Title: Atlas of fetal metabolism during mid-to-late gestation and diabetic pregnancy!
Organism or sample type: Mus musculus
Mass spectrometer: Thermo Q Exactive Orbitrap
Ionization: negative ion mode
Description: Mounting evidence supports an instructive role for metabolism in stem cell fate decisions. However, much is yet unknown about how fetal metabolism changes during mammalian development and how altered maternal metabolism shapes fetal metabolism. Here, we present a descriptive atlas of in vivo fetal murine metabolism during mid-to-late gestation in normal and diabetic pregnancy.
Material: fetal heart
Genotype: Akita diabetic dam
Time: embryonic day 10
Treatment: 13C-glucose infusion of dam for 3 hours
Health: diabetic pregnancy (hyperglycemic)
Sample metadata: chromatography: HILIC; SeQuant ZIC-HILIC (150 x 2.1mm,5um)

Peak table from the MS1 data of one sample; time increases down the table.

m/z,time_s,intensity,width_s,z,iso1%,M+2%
75.0073,29,3.2e5,17,-,-,-
183.0300,29,3.0e4,21,-,-,-
184.9892,29,2.7e4,37,-,-,-
105.9344,43,3.3e4,17,-,-,-
166.0611,43,2.8e4,24,-,-,-
182.9912,50,9.1e4,34,-,-,-
166.0772,50,4.0e4,17,-,-,-
184.9369,50,1.5e4,34,-,-,-
182.9378,53,6.7e4,37,-,-,-
184.9533,53,2.4e4,37,-,-,-
114.9349,53,1.2e4,34,-,-,-
166.0305,56,3.5e4,24,-,-,-
166.0643,56,1.8e4,24,-,-,-
183.0298,63,6.1e4,13,-,-,-
182.9300,63,3.8e4,37,-,-,-
184.8933,63,1.5e4,34,-,-,-
184.9867,66,3.3e4,47,-,-,-
106.0396,66,1.4e4,37,-,-,-
166.0469,73,3.2e4,47,-,-,-
77.5893,88,5.2e5,16,-,-,-
393.2410,88,4.5e5,22,-,-,-
441.2512,88,4.5e5,16,-,-,-
277.2163,91,5.3e5,22,-,-,-
365.2355,91,4.4e5,27,-,-,-
307.2640,91,4.0e5,16,-,-,-
639.2833,91,3.5e5,19,-,-,-
77.4767,94,4.8e5,25,-,-,-
353.1780,94,4.4e5,22,-,-,-
346.1766,94,4.3e5,22,-,-,-
355.2846,94,4.2e5,24,-,-,-
325.1464,96,5.1e5,16,-,-,-
400.3052,96,5.1e5,19,-,-,-
403.1894,96,4.6e5,16,-,-,-
239.1642,96,4.3e5,11,-,-,-
325.1171,96,3.7e5,22,-,-,-
327.2529,99,5.1e5,11,-,-,-
358.3037,99,5.1e5,22,-,-,-
322.2381,99,5.1e5,24,-,-,-
444.1648,99,5.0e5,16,-,-,-
743.3449,99,4.9e5,11,-,-,-
